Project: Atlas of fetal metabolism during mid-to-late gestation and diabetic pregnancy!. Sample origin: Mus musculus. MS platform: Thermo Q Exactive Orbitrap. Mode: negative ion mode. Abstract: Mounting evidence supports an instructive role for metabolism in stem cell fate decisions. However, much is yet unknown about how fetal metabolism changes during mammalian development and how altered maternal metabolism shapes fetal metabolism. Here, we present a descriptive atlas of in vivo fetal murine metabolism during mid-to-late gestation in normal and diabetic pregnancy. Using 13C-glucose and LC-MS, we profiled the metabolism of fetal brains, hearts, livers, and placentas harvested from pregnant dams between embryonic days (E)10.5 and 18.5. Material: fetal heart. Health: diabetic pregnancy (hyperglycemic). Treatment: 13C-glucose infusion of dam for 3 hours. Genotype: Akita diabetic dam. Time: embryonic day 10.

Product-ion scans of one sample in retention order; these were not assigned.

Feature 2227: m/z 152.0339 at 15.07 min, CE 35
  (152.0340, 575)
  (122.0358, 136)
  (78.9575, 999)
  (71.0813, 37)
  (68.8976, 34)
  (68.0462, 31)

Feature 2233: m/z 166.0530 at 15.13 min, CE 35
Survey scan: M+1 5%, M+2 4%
  (166.0529, 999)
  (140.9767, 18)
  (122.9660, 33)
  (80.9636, 34)
  (79.9766, 6)
  (79.9558, 362)
  (68.9943, 108)
  (60.9916, 7)

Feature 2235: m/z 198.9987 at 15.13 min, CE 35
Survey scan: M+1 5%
  (180.9550, 44)
  (176.9410, 77)
  (172.9765, 21)
  (158.9859, 26)
  (154.9582, 72)
  (146.9860, 175)
  (130.9910, 33)
  (129.9982, 16)
  (129.0310, 20)
  (128.9954, 999)
  (128.9549, 20)
  (78.9576, 108)
  (68.9942, 288)
  (58.9924, 269)
  (50.0572, 12)

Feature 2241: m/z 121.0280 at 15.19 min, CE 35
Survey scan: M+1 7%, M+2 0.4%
  (121.0280, 999)
  (108.0201, 32)
  (94.9915, 323)
  (93.0330, 119)
  (73.0580, 11)

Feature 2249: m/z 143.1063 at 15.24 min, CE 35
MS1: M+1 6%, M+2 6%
  (143.1061, 999)
  (100.0753, 61)
  (99.9243, 609)
  (99.0436, 160)
  (98.0053, 52)
  (92.9014, 58)
  (78.9986, 156)
  (76.9900, 240)
  (61.0737, 48)
  (59.9987, 38)

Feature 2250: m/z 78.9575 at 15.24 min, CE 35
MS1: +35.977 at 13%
  (78.9575, 999)
  (70.1593, 11)
  (60.9917, 11)
  (58.9894, 10)
  (56.2361, 10)
  (52.8037, 10)

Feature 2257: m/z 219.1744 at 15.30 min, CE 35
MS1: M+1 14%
  (219.1745, 999)
  (78.9576, 7)

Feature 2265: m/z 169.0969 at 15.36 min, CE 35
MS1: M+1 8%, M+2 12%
  (169.0967, 999)
  (142.1224, 110)
  (141.9885, 72)
  (131.9613, 62)
  (125.0959, 130)
  (125.0591, 65)
  (124.9648, 51)
  (78.9575, 65)
  (71.0126, 58)
  (70.9056, 49)

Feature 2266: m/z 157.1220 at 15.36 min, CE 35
  (157.1220, 599)
  (133.0168, 26)
  (113.0594, 43)
  (90.9921, 23)
  (90.9699, 999)
  (90.9443, 14)
  (78.9575, 185)
  (74.9923, 61)

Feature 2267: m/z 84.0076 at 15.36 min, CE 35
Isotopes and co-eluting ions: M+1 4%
  (76.9273, 832)
  (74.9161, 847)
  (72.9289, 782)
  (72.0763, 999)
  (71.0569, 842)
  (66.9174, 854)
  (64.0801, 845)
  (61.9550, 844)
  (60.0765, 724)

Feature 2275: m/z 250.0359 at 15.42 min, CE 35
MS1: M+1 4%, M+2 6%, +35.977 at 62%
  (214.9256, 71)
  (166.0993, 16)
  (166.0529, 999)
  (165.9999, 19)
  (100.0447, 16)
  (79.9558, 32)
  (78.9575, 36)
  (68.9154, 13)

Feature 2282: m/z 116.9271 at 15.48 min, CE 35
  (116.9270, 999)
  (115.1562, 13)
  (99.9243, 159)
  (99.0076, 16)
  (74.9921, 18)
  (73.0280, 172)
  (72.9683, 66)
  (60.9917, 151)
  (60.0397, 11)
  (59.0121, 10)
  (56.9585, 10)

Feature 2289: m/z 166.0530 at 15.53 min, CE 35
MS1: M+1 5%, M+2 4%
  (166.0529, 999)
  (140.9766, 24)
  (122.9660, 35)
  (80.9636, 36)
  (79.9772, 5)
  (79.9558, 343)
  (68.9943, 102)
  (60.9917, 10)

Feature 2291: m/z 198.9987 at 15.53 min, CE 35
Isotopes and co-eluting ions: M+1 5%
  (180.9562, 28)
  (176.9411, 56)
  (154.9583, 55)
  (146.9860, 132)
  (137.0947, 13)
  (130.9916, 19)
  (129.0319, 21)
  (128.9954, 999)
  (128.9546, 18)
  (78.9576, 95)
  (68.9942, 256)
  (58.9924, 174)
  (57.0332, 12)

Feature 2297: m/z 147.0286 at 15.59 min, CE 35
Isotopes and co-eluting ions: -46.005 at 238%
  (147.0280, 981)
  (87.0074, 776)
  (75.0029, 412)
  (61.9869, 999)

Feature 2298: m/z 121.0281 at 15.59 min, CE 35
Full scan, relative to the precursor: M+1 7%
  (121.0280, 999)
  (108.0205, 24)
  (100.0590, 13)
  (95.8846, 13)
  (94.9916, 437)
  (93.0331, 109)
  (70.9453, 11)
  (60.9635, 13)

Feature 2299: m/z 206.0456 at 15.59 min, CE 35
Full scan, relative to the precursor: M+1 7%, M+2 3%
  (188.9384, 45)
  (168.7996, 17)
  (167.0551, 20)
  (166.0530, 999)
  (140.9644, 23)
  (79.9559, 58)
  (74.9922, 57)
  (56.9943, 47)
  (51.9339, 16)

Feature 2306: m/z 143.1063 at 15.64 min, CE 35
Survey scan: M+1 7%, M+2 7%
  (143.1060, 999)
  (100.0753, 54)
  (99.9242, 900)
  (99.0433, 71)
  (78.9985, 176)
  (76.9899, 372)
  (51.0021, 40)

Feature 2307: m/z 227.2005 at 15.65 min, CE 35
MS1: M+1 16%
  (227.2007, 999)
  (197.9592, 41)
  (168.0279, 51)
  (73.0274, 43)
  (59.9356, 36)

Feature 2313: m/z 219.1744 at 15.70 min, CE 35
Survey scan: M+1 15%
  (219.1744, 999)
  (78.9574, 8)

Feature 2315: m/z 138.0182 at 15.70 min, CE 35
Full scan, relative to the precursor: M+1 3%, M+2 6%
  (138.0182, 999)
  (111.9360, 296)
  (108.0202, 309)
  (107.9732, 49)
  (94.9914, 247)
  (79.9556, 56)
  (78.9574, 115)
  (56.9943, 61)

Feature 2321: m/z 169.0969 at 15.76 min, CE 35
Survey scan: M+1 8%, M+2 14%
  (169.0967, 999)
  (164.0973, 55)
  (142.1215, 82)
  (125.0957, 98)
  (122.0447, 57)
  (94.9917, 113)
  (71.0122, 72)
  (54.0323, 56)
  (53.0671, 49)

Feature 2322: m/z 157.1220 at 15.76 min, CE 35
  (157.1220, 566)
  (133.0166, 22)
  (113.0593, 40)
  (90.9922, 16)
  (90.9698, 999)
  (90.9450, 17)
  (88.1036, 14)
  (78.9575, 120)
  (74.9922, 55)

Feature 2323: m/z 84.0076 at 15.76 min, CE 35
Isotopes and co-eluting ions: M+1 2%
  (75.9044, 880)
  (66.1171, 999)
  (62.2852, 872)
  (55.4075, 822)

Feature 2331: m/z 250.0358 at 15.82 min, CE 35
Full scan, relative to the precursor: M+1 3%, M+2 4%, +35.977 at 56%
  (219.7776, 16)
  (214.9255, 37)
  (166.0529, 999)
  (166.0023, 22)
  (137.0236, 21)

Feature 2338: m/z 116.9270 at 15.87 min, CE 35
  (116.9270, 999)
  (99.9241, 163)
  (99.0073, 22)
  (74.9924, 20)
  (73.0280, 202)
  (72.9682, 60)
  (71.0485, 12)
  (66.0172, 10)
  (60.9916, 175)
  (59.9160, 11)
  (59.0123, 19)
  (56.9994, 10)
  (55.9630, 10)

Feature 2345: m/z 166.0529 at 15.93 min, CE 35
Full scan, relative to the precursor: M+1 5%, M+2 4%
  (166.0528, 999)
  (140.9767, 20)
  (136.0510, 6)
  (122.9660, 43)
  (80.9636, 31)
  (79.9558, 360)
  (68.9943, 105)
  (60.9917, 12)

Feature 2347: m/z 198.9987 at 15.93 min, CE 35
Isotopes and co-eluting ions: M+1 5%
  (180.9543, 24)
  (176.9401, 75)
  (169.8536, 16)
  (154.9581, 87)
  (146.9860, 164)
  (130.9903, 24)
  (129.0333, 20)
  (128.9953, 999)
  (128.9751, 21)
  (90.9697, 17)
  (80.0384, 14)
  (78.9575, 77)
  (74.9923, 13)
  (72.9416, 14)
  (68.9942, 294)
  (58.9924, 162)

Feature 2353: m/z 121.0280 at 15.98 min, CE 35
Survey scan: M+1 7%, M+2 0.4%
  (121.0280, 999)
  (108.0204, 24)
  (94.9915, 378)
  (94.0282, 17)
  (93.0331, 116)
  (80.9408, 12)

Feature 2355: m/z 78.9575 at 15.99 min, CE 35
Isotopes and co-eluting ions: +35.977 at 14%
  (78.9575, 999)
  (65.2675, 12)
  (60.9916, 27)
  (58.7489, 15)

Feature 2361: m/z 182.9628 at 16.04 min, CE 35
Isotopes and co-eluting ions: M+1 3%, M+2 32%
  (182.9627, 44)
  (135.0797, 24)
  (121.1423, 23)
  (121.0849, 22)
  (112.9842, 47)
  (112.9597, 999)
  (68.9943, 41)
  (54.8911, 26)

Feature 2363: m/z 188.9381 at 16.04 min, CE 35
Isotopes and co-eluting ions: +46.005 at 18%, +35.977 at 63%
  (188.9380, 999)
  (148.9607, 144)
  (114.9634, 138)
  (105.0667, 48)
  (102.0543, 45)
  (99.0410, 55)
  (94.9846, 43)
  (59.9837, 107)
  (56.9944, 590)

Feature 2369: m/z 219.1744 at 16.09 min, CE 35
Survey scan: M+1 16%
  (219.1745, 999)
  (78.9576, 8)

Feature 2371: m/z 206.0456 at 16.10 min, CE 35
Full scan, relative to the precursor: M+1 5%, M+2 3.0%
  (188.9379, 48)
  (166.0529, 999)
  (166.0317, 27)
  (151.9719, 19)
  (140.9641, 23)
  (139.0183, 17)
  (89.9311, 18)
  (79.9558, 83)
  (74.9921, 41)
  (56.9943, 17)

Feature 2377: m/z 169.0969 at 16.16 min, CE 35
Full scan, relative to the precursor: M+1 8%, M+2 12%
  (169.0971, 999)
  (156.8245, 62)
  (147.0713, 82)
  (142.1222, 122)
  (137.9435, 70)
  (124.1018, 61)
  (73.9603, 62)
  (59.9413, 51)
  (54.0557, 49)

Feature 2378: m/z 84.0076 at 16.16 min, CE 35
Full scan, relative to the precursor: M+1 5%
  (74.3602, 999)
  (57.4122, 752)
  (54.5604, 852)
  (54.4767, 824)

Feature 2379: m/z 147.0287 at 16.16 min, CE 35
  (147.0285, 999)
  (120.0656, 447)
  (106.9425, 783)
  (85.0279, 399)
  (78.9573, 501)
  (58.9910, 329)

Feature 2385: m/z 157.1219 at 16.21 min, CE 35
  (157.1220, 492)
  (133.0168, 33)
  (113.0952, 14)
  (113.0593, 52)
  (90.9939, 23)
  (90.9698, 999)
  (90.9478, 24)
  (78.9575, 176)
  (74.9921, 43)
  (61.0596, 13)
  (50.9641, 12)

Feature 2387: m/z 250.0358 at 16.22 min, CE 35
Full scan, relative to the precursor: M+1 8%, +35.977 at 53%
  (232.9351, 20)
  (216.9225, 17)
  (214.9254, 77)
  (166.0529, 999)
  (137.0230, 16)
  (123.1225, 14)
  (79.9558, 21)
  (79.9114, 16)
  (72.0792, 15)

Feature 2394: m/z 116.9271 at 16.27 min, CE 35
  (116.9270, 999)
  (99.9242, 164)
  (99.0074, 11)
  (74.9923, 17)
  (73.0280, 160)
  (72.9682, 57)
  (60.9917, 123)
  (59.0125, 12)

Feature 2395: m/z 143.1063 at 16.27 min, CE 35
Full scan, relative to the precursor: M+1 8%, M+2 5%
  (143.1061, 999)
  (99.9242, 587)
  (78.9985, 145)
  (76.9899, 252)
  (74.0635, 45)

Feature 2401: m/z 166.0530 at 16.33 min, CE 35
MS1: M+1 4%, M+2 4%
  (166.0529, 999)
  (140.9766, 19)
  (122.9661, 44)
  (80.9636, 37)
  (79.9558, 379)
  (79.9353, 6)
  (68.9943, 100)
  (60.9916, 10)

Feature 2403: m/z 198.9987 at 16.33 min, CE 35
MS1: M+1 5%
  (186.9923, 16)
  (181.1336, 24)
  (180.9557, 17)
  (176.9409, 68)
  (154.9587, 83)
  (146.9861, 133)
  (132.9829, 16)
  (130.9905, 21)
  (129.0347, 26)
  (128.9953, 999)
  (78.9576, 90)
  (76.0240, 15)
  (68.9943, 252)
  (58.9924, 216)

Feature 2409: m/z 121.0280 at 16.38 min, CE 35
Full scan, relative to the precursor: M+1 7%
  (121.0280, 999)
  (108.0201, 25)
  (94.9915, 442)
  (93.0331, 122)

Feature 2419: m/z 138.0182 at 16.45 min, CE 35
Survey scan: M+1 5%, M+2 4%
  (138.0181, 999)
  (111.9361, 286)
  (108.0201, 229)
  (103.8870, 48)
  (94.9914, 323)
  (78.9575, 239)
  (61.0090, 41)

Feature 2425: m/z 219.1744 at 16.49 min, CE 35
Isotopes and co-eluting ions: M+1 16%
  (219.1744, 999)
  (78.9575, 5)

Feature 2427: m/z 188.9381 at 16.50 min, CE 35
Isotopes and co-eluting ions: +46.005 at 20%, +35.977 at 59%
  (188.9380, 999)
  (158.2007, 33)
  (148.9604, 98)
  (127.9378, 36)
  (114.9639, 87)
  (59.9839, 94)
  (56.9944, 496)

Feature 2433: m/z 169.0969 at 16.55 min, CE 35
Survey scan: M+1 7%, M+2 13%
  (169.0968, 999)
  (125.0960, 140)
  (89.9863, 64)

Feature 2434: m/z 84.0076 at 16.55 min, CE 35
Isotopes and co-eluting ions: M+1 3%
  (52.9405, 999)
  (52.3782, 973)

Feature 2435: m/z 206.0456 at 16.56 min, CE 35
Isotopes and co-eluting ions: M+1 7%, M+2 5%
  (193.1424, 17)
  (188.9377, 63)
  (166.0529, 999)
  (166.0314, 21)
  (162.9587, 26)
  (79.9558, 72)
  (74.9923, 52)
  (56.9943, 38)

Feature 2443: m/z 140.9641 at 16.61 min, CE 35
  (140.9642, 38)
  (122.9654, 26)
  (117.0397, 36)
  (116.9502, 20)
  (91.8677, 19)
  (75.9931, 70)
  (74.9923, 999)
  (56.9943, 43)

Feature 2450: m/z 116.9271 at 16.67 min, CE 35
  (116.9270, 999)
  (99.9243, 176)
  (99.0071, 24)
  (85.9983, 14)
  (74.9924, 15)
  (73.0280, 212)
  (72.9682, 67)
  (60.9917, 214)
  (59.0123, 16)

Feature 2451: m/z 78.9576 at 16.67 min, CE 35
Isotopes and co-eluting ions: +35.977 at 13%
  (78.9576, 999)
  (70.8312, 16)
  (69.7513, 14)
  (68.2474, 13)
  (67.2927, 15)
  (60.9916, 28)
  (59.1021, 14)
  (52.9191, 12)

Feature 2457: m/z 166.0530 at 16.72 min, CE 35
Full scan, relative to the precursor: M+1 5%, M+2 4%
  (166.0528, 999)
  (140.9766, 21)
  (122.9660, 39)
  (80.9636, 32)
  (79.9558, 351)
  (68.9942, 93)
  (60.9916, 13)

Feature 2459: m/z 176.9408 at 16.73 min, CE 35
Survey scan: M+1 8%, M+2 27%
  (176.9409, 999)
  (158.9245, 152)
  (154.9590, 240)
  (154.9446, 62)
  (78.9575, 800)

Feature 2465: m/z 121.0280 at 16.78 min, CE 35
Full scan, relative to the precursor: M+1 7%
  (121.0280, 999)
  (108.8994, 16)
  (108.0202, 30)
  (94.9915, 470)
  (93.0331, 121)

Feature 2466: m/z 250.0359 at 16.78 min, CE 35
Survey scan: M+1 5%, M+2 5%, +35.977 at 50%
  (214.9257, 80)
  (166.0529, 999)
  (79.9558, 24)

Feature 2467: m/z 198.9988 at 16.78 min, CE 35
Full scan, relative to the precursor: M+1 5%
  (176.9408, 52)
  (173.9360, 15)
  (169.8007, 18)
  (158.9870, 15)
  (154.9586, 95)
  (146.9864, 128)
  (131.0478, 17)
  (130.9913, 19)
  (128.9954, 999)
  (128.9566, 23)
  (123.1032, 13)
  (79.9206, 13)
  (78.9574, 73)
  (68.9943, 315)
  (63.9581, 14)
  (58.9924, 217)

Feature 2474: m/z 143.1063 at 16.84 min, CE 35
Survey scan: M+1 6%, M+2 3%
  (143.1061, 943)
  (134.0969, 60)
  (100.0745, 50)
  (99.9242, 999)
  (99.0435, 69)
  (78.9984, 137)
  (76.9898, 247)
  (57.0328, 36)

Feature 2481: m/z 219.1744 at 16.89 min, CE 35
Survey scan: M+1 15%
  (219.1744, 999)
  (78.9576, 6)

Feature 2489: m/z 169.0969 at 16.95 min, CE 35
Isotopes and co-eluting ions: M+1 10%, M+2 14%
  (169.0967, 999)
  (152.1070, 81)
  (125.0957, 133)
  (94.9913, 119)
  (77.9327, 69)
  (74.0375, 65)
  (71.0124, 93)

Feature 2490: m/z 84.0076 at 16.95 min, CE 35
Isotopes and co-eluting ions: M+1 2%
  (82.1580, 999)
  (52.0358, 779)

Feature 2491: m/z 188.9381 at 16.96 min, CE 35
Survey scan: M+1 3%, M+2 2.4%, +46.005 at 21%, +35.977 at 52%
  (188.9381, 999)
  (175.9420, 36)
  (162.9592, 47)
  (148.9606, 139)
  (114.9638, 140)
  (99.0414, 44)
  (59.9838, 118)
  (56.9944, 715)
  (52.0686, 30)

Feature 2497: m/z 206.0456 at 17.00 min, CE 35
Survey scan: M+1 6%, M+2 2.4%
  (188.9384, 65)
  (167.0560, 19)
  (166.1097, 18)
  (166.0530, 999)
  (166.0314, 21)
  (162.9586, 30)
  (158.9752, 37)
  (140.9638, 54)
  (122.9662, 19)
  (79.9557, 94)
  (74.9923, 60)
  (56.9943, 45)

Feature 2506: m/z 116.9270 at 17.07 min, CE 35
  (116.9270, 999)
  (99.9242, 178)
  (99.0072, 26)
  (90.9697, 17)
  (74.9922, 30)
  (73.0280, 165)
  (72.9681, 75)
  (60.9916, 229)

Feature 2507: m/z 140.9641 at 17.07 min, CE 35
  (140.9644, 22)
  (124.8395, 19)
  (122.9661, 30)
  (117.0398, 26)
  (100.0360, 16)
  (75.9931, 89)
  (74.9923, 999)
  (60.9919, 47)
  (56.9946, 54)

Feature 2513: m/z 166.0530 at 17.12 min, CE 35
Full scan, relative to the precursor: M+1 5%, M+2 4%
  (166.0529, 999)
  (140.9768, 24)
  (122.9661, 46)
  (80.9637, 29)
  (79.9759, 8)
  (79.9558, 360)
  (68.9943, 100)
  (60.9917, 13)

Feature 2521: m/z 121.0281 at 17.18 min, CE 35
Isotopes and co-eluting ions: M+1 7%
  (121.0280, 999)
  (108.0199, 28)
  (94.9915, 618)
  (93.0331, 121)
  (88.0919, 12)
  (79.9555, 18)
  (60.0346, 13)

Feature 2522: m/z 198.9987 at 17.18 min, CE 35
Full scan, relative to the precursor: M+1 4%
  (177.9401, 15)
  (176.9407, 46)
  (154.9582, 75)
  (151.9477, 14)
  (146.9862, 133)
  (132.9832, 21)
  (128.9953, 999)
  (117.0807, 15)
  (78.9575, 72)
  (68.9943, 251)
  (58.9924, 221)

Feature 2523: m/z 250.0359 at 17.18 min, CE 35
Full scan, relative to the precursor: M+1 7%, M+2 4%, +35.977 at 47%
  (214.9269, 32)
  (166.0529, 999)
  (165.9965, 18)
  (137.0240, 24)
  (79.9558, 30)
  (78.9576, 20)

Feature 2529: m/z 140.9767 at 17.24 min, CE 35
  (122.9663, 25)
  (117.0390, 25)
  (97.9298, 26)
  (80.1091, 20)
  (75.9929, 60)
  (74.9923, 999)
  (60.9916, 33)
  (56.9943, 81)

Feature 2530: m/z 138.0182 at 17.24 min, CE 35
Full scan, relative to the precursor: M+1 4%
  (138.0181, 999)
  (111.9362, 269)
  (108.0202, 237)
  (94.9915, 406)
  (78.9576, 134)
  (74.9436, 45)

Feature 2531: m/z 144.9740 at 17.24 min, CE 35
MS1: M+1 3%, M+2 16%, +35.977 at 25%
  (101.9224, 38)
  (101.0597, 148)
  (100.9840, 193)
  (100.9247, 48)
  (99.0418, 88)
  (96.9324, 36)
  (95.0443, 36)
  (83.0489, 99)
  (60.9918, 99)
  (56.9944, 999)

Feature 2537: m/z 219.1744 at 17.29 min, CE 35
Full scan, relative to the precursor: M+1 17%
  (219.1745, 999)
  (94.9915, 7)
  (78.9575, 6)
